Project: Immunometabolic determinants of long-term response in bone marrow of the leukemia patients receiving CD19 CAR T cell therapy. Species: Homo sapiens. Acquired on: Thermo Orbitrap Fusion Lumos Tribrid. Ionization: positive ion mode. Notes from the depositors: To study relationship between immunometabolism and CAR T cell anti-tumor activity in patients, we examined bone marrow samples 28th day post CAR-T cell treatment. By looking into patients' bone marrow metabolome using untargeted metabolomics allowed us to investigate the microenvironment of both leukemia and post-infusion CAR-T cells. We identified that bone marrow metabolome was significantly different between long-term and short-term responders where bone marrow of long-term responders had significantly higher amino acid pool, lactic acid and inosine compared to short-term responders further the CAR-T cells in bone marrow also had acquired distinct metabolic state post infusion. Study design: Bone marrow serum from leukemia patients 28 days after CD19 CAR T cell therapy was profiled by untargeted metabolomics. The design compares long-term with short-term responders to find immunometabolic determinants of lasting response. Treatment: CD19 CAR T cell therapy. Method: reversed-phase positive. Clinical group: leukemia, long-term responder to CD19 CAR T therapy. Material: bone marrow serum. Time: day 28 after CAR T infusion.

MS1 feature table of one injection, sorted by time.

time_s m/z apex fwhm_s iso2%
281 204.9279 9.4e5 148 -
283 135.9453 9.5e5 3 -
286 223.0638 1.8e6 106 -
286 121.0841 1.4e6 5 -
286 153.1274 9.6e5 50 -
286 117.9660 7.8e5 23 -
289 128.9507 1.0e6 37 -
290 145.0495 7.5e5 2 -
291 125.9862 1.5e6 3 -
294 138.9861 2.8e6 20 -
294 140.9820 2.3e6 11 -
294 120.0808 8.5e5 19 -
295 224.8991 7.6e5 154 -
295 128.9507 1.1e6 4 -
295 130.0079 1.0e6 14 -
296 126.1364 1.2e6 19 -
300 125.9862 1.6e6 11 -
301 241.0699 2.5e6 6 -
302 137.9870 3.2e6 122 20
302 140.9820 2.5e6 9 -
302 123.0804 8.6e5 10 -
303 217.9596 1.5e6 222 -
304 113.9637 2.0e6 50 -
304 181.9928 9.4e5 236 -
304 194.1176 1.3e6 15 -
307 141.9586 2.3e6 22 -
307 532.8576 2.2e6 2 -
307 533.0581 1.7e6 2 -
307 532.6571 1.3e6 2 -
307 243.0547 1.1e6 15 -
307 533.2584 8.0e5 2 -
309 130.9664 7.5e5 9 -
310 151.0614 1.1e6 3 -
313 140.9820 2.4e6 3 -
313 162.9981 2.1e6 11 -
313 122.0964 1.1e6 6 -
313 329.1425 8.1e5 9 -
315 126.1364 1.1e6 5 -
317 167.9770 4.8e6 271 -
317 140.9820 2.4e6 9 -
317 125.9862 1.6e6 19 -
317 128.9507 1.3e6 51 -
317 130.9664 8.3e5 6 -
318 149.9665 1.2e6 95 -
319 311.1239 1.0e6 3 -
322 126.1364 1.0e6 15 -
322 151.0965 7.3e5 33 -
322 130.0079 1.2e6 17 -
322 259.5780 9.0e5 3 -
323 122.0964 5.5e6 7 -
324 125.9862 1.5e6 10 -
325 140.9820 2.1e6 6 -
327 481.1322 8.1e5 2 -
327 242.0678 7.4e5 3 -
327 151.0965 7.4e5 6 -
328 232.1545 4.7e6 3 -
328 301.0604 2.3e6 13 -
330 300.0764 9.5e5 3 -
331 379.7114 1.7e6 2 -
332 113.9637 2.3e6 33 -
332 153.9978 1.9e6 93 -
332 122.0964 1.4e6 4 -
332 130.9664 7.6e5 3 -
333 232.1545 2.9e6 3 -
334 220.1181 1.4e6 2 -
335 130.0079 1.1e6 11 -
335 181.0721 9.7e5 2 -
335 141.9585 1.1e6 5 -
335 122.0964 1.1e6 9 -
335 130.9664 7.6e5 18 -
336 243.1830 1.3e6 2 -
336 126.1364 9.9e5 4 -
337 195.1227 4.9e6 13 -
337 217.1047 3.5e6 12 -
337 240.1807 1.0e6 11 -
337 173.1285 9.8e5 3 -
338 302.1965 3.5e6 3 -
339 141.9586 1.0e6 6 -
340 376.2330 8.4e5 3 -
340 113.9636 2.1e6 17 -
341 535.0733 1.3e6 4 13
341 370.0638 1.2e6 4 8
341 268.0404 1.0e6 4 -
341 414.0539 2.7e6 4 9
341 122.0270 8.8e5 4 -
342 126.1364 9.5e5 6 -
343 162.9981 4.2e6 31 -
343 140.9820 1.8e6 16 -
344 243.1830 4.8e6 2 -
344 157.0835 1.3e6 4 -
344 485.3585 1.2e6 2 -
344 141.9585 9.9e5 7 -
345 273.0652 2.2e6 3 -
345 132.0803 7.3e5 2 -
345 265.5779 8.7e5 3 -
345 122.0963 7.4e5 5 -
346 472.6829 5.1e6 3 -
346 503.6469 3.6e6 3 -
346 491.6565 3.0e6 3 -
346 966.3396 2.7e6 2 -
346 1148.4469 2.5e6 2 -
346 1006.2855 1.7e6 3 25
346 499.6417 1.5e6 2 -
346 115.0541 1.4e6 2 -
346 499.1389 1.3e6 2 -
346 484.6627 7.6e5 3 -
346 961.3848 7.2e5 2 -
347 170.0599 5.5e6 3 -
347 132.0807 5.4e6 2 -
347 130.0650 3.5e6 3 -
347 143.0729 3.0e6 3 -
347 117.0572 2.3e6 3 -
347 142.0650 2.0e6 2 -
347 409.1869 1.7e6 2 -
347 160.0756 1.6e6 2 -
347 206.0942 1.2e6 2 -
347 227.0791 1.1e6 2 -
347 367.1496 8.2e5 4 -
347 189.0683 7.2e5 3 -
347 346.2222 1.6e6 2 -
347 221.1699 1.3e6 2 -
348 130.0079 1.0e6 13 -
349 366.0687 2.9e6 3 8
349 126.0913 2.2e6 3 -
351 126.1364 9.9e5 4 -
351 128.9507 1.1e6 6 -
352 181.0721 2.4e6 3 -
352 125.9862 1.4e6 8 -
352 130.0079 9.9e5 6 -
352 265.5780 8.1e5 2 -
352 576.1064 8.0e5 5 -
353 384.7722 9.9e5 3 -
353 141.9586 9.3e5 6 -
353 256.8506 8.2e5 2 -
354 137.0961 3.1e6 3 -
354 119.0855 1.6e6 2 -
354 155.1066 1.3e6 3 -
354 109.1011 8.2e5 2 -
354 334.1862 1.1e6 6 -
356 239.1491 5.3e6 4 -
356 261.1309 2.4e6 3 -
356 140.9820 1.4e6 6 -
356 284.2069 1.0e6 3 -
356 293.1913 8.1e5 3 -
356 256.1755 7.7e5 3 -
356 113.9637 2.1e6 3 -
356 130.0079 1.1e6 2 -
356 208.1162 1.1e6 3 -
356 207.1128 7.3e5 3 -
357 275.1102 2.3e6 2 6
357 253.1283 1.7e6 2 -
357 298.1863 1.1e6 2 -
357 316.2120 8.7e5 2 -
357 446.0799 8.6e5 5 -
357 467.1771 3.6e6 2 -
360 126.1364 1.0e6 12 -
360 414.0539 1.0e6 8 11
361 113.9637 2.0e6 3 -
361 181.0837 1.1e6 3 -
362 162.9981 4.3e6 17 -
362 261.1446 3.1e6 2 -
362 709.9344 2.5e6 2 -
362 828.0888 2.0e6 2 -
362 428.0693 1.8e6 4 8
362 710.0779 1.8e6 2 -
362 384.0795 1.8e6 4 8
362 710.2209 1.5e6 2 -
362 709.7911 1.5e6 2 -
362 827.9217 1.4e6 2 -
362 710.3641 1.1e6 2 -
363 114.0913 2.8e6 3 -
363 645.3312 7.7e5 2 -
363 905.4824 7.6e5 2 -
364 402.0538 3.1e6 3 7
364 113.9637 2.1e6 10 -
364 125.9862 1.5e6 12 -
364 140.9820 1.2e6 8 -
364 130.0079 9.5e5 11 -
365 480.0882 1.2e6 2 -
366 726.2575 7.3e5 2 -
366 824.3053 3.2e6 2 10
367 246.1701 1.1e6 3 -
368 305.1573 3.3e6 2 -
368 207.1492 1.5e6 2 -
368 328.2332 1.4e6 2 -
369 188.0707 3.1e6 2 -
369 138.9860 1.4e6 28 -
369 141.9586 8.4e5 4 -
370 314.1812 2.3e6 2 -
370 295.1291 1.6e6 2 -
370 297.1546 1.3e6 3 -
370 319.1365 1.3e6 3 -
370 710.2625 9.4e5 2 -
370 342.2123 8.4e5 2 -
371 246.1701 1.5e6 2 -
372 122.0270 2.5e6 3 4
372 328.1603 1.1e6 3 -
372 294.8614 8.6e5 3 -
372 441.7879 8.4e5 3 -
372 384.0794 4.3e6 4 10
372 549.0890 3.5e6 4 16
372 300.1992 2.8e6 3 -
372 275.0482 2.3e6 3 -
372 599.3902 1.3e6 3 -
372 140.9820 1.1e6 4 -
373 162.9982 4.4e6 11 -
373 130.0079 9.3e5 6 -
374 291.1454 1.1e6 2 -
374 113.9637 2.1e6 3 -
375 221.1650 1.1e6 2 -
375 272.1857 8.6e5 2 -
375 278.1856 8.3e5 2 -
375 303.5592 8.3e5 3 -
375 572.7118 2.9e6 2 -
375 572.9122 2.7e6 3 -
375 572.5113 1.9e6 3 -
375 715.6377 1.5e6 3 -
375 573.1126 1.4e6 3 -
375 536.2712 9.0e5 3 -
375 715.3875 8.4e5 2 -
375 573.3128 8.3e5 2 -
376 704.1577 1.3e6 3 -
376 703.9572 1.2e6 3 -
376 704.3582 1.2e6 3 -
376 126.1365 1.0e6 8 -
376 879.6945 9.2e5 3 -
377 879.9446 1.0e6 3 -
377 213.1598 8.0e5 3 -
377 349.1831 5.5e6 2 -
377 195.0877 4.5e6 2 -
377 446.0798 3.8e6 3 8
377 372.2590 2.1e6 2 -
377 564.2858 1.2e6 2 -
377 140.9820 1.0e6 5 -
377 141.9586 9.2e5 12 -
379 614.7811 5.3e6 2 -
379 162.9981 5.2e6 10 -
379 634.7546 4.1e6 2 -
379 341.1805 2.2e6 2 -
379 125.9862 1.8e6 15 -
379 420.5005 1.7e6 2 -
379 622.7644 1.6e6 2 -
379 363.1625 1.5e6 2 -
379 164.9940 1.4e6 60 -
379 311.8862 1.3e6 2 -
379 169.9773 1.2e6 45 -
379 410.8501 1.1e6 2 -
379 264.1595 8.7e5 18 -
379 634.2569 8.0e5 3 -
379 130.9664 8.0e5 16 -
379 576.1085 7.9e5 3 -
379 386.2382 7.9e5 2 -
379 625.7725 7.8e5 2 -
379 151.0965 7.6e5 45 -
380 423.5058 4.2e6 2 -
380 113.9636 2.5e6 8 19
380 158.0029 2.4e6 114 -
380 415.5121 2.4e6 2 -
380 630.2466 1.4e6 2 -
380 143.0396 1.3e6 110 -
380 128.9507 1.3e6 36 -
380 1206.5723 1.2e6 2 -
380 140.9820 1.1e6 3 -
380 126.1364 1.0e6 4 -
380 465.5198 9.0e5 2 -
380 423.1739 8.1e5 2 -
380 154.9902 8.0e5 36 -
380 149.0233 7.4e5 64 -
381 1020.5087 3.0e6 3 -
381 645.3311 1.7e6 2 -
381 353.4908 1.4e6 2 -
381 574.2940 8.1e5 3 -
381 541.7224 1.8e6 3 -
381 521.7494 1.1e6 2 -
381 512.9019 9.0e5 2 -
382 372.1863 2.1e6 2 -
382 350.2070 9.4e5 2 -
382 125.0596 7.7e5 3 -
382 248.2221 1.9e6 2 -
383 104.5242 2.1e6 4 -
384 120.0797 9.2e5 4 -
385 489.2232 4.9e6 4 -
385 744.3219 3.7e6 2 -
385 104.5255 2.8e6 4 -
385 755.2884 2.4e6 3 -
385 234.6870 2.2e6 4 -
385 501.8721 2.1e6 4 -
385 239.1068 2.5e6 3 -
385 469.3539 1.4e6 4 -
386 622.2919 1.4e6 2 -
386 265.1184 5.6e6 2 -
386 126.1364 1.3e6 12 -
387 384.0795 5.7e6 3 -
387 149.9665 1.1e6 45 -
387 164.9940 1.0e6 53 -
387 385.2067 1.3e6 2 -
387 160.1332 7.8e5 2 -
387 407.1889 7.7e5 2 -
388 137.9872 1.7e6 54 -
388 125.9861 1.6e6 4 -
388 145.0352 1.0e6 8 -
388 141.9586 9.4e5 52 -
388 130.0078 9.3e5 3 -
389 951.4034 9.6e5 2 -
389 652.3380 1.7e6 2 -
390 416.2126 2.2e6 3 -
390 125.9862 1.6e6 6 -
390 765.3406 1.3e6 3 -
390 471.2236 9.5e5 2 -
390 122.0964 7.5e5 15 -
390 239.1490 7.2e5 54 -
390 539.5577 2.7e6 3 -
390 749.3819 1.8e6 2 -
390 517.0626 1.5e6 4 13
390 140.9820 8.2e5 7 -
391 819.8231 1.2e6 2 -
391 839.7957 8.7e5 2 -
391 666.3178 8.3e5 3 -
391 560.1999 7.4e5 2 -
391 437.2357 5.5e6 2 4
391 460.3116 1.9e6 2 -
391 574.0840 9.2e5 4 13
391 453.2096 8.8e5 2 -
393 773.3141 3.6e6 2 -
393 202.2166 3.4e6 3 -
393 215.1254 1.8e6 5 -
393 988.2483 1.7e6 3 -
393 837.3615 8.3e5 2 -
394 988.4991 3.3e6 2 -
394 120.0807 1.6e6 2 -
394 200.2009 1.3e6 4 -
394 429.2331 1.1e6 2 -
394 451.2151 9.8e5 3 -
394 126.1364 9.1e5 5 -
395 759.8444 2.8e6 2 -
395 651.2985 1.2e6 2 -
396 702.3446 4.8e6 2 -
396 842.8120 3.7e6 2 -
396 702.8454 3.2e6 2 -
396 843.0123 2.6e6 2 -
396 842.6114 2.6e6 2 -
396 113.9637 2.4e6 18 -
396 702.1775 2.0e6 2 -
396 843.2126 1.8e6 2 -
396 602.2966 1.4e6 2 -
396 842.4105 1.3e6 2 -
396 1053.0123 1.0e6 2 -
396 1053.2625 9.3e5 2 -
396 602.1536 9.1e5 2 -
396 602.4402 8.5e5 3 -
396 602.5830 7.6e5 3 -
396 140.9820 7.3e5 7 -
396 128.9507 1.5e6 10 -
396 546.2175 1.0e6 3 -
396 357.2146 9.3e5 2 -
397 1091.4264 3.2e6 2 16
397 460.2390 2.9e6 3 -
397 481.2617 4.6e6 2 -
397 416.0695 2.1e6 3 -
397 504.3378 1.3e6 2 -
397 167.0128 7.7e5 56 -
398 560.1142 1.9e6 2 -
399 414.0539 1.4e6 10 -
399 217.1048 9.6e5 52 -
400 529.7065 1.1e6 2 -
400 1058.4040 1.1e6 2 -
400 495.2409 1.3e6 2 -
400 473.2590 1.3e6 2 -
400 169.0859 1.2e6 10 -
400 126.1364 1.0e6 7 -
401 335.1366 1.6e6 2 -
401 118.0651 1.2e6 2 -
401 290.1601 7.6e5 6 -
401 218.2116 8.1e5 3 -
402 597.7675 1.4e6 2 -
402 170.1175 1.2e6 2 -
402 1194.5252 7.5e5 2 -
402 1050.4724 4.2e6 2 20
402 525.2879 3.7e6 3 -
402 992.0032 3.0e6 3 -
402 223.1542 2.0e6 2 -
402 245.1361 1.9e6 3 -
402 991.7523 1.8e6 3 -
402 548.3640 1.0e6 3 -
402 1107.4938 8.4e5 2 -
402 268.2119 7.3e5 2 -
403 504.2652 2.5e6 3 -
403 178.2891 9.2e5 2 -
404 580.2613 4.2e6 2 -
404 822.6836 2.2e6 2 -
404 822.9701 2.1e6 3 -
404 565.2253 1.7e6 2 -
404 281.1132 1.4e6 3 -
404 202.2166 8.1e5 3 -
405 822.8265 2.4e6 2 -
405 195.1227 1.9e6 57 -
405 959.6291 1.4e6 2 -
405 822.5401 1.3e6 2 -
405 823.1131 1.3e6 2 -
405 823.2562 1.1e6 2 -
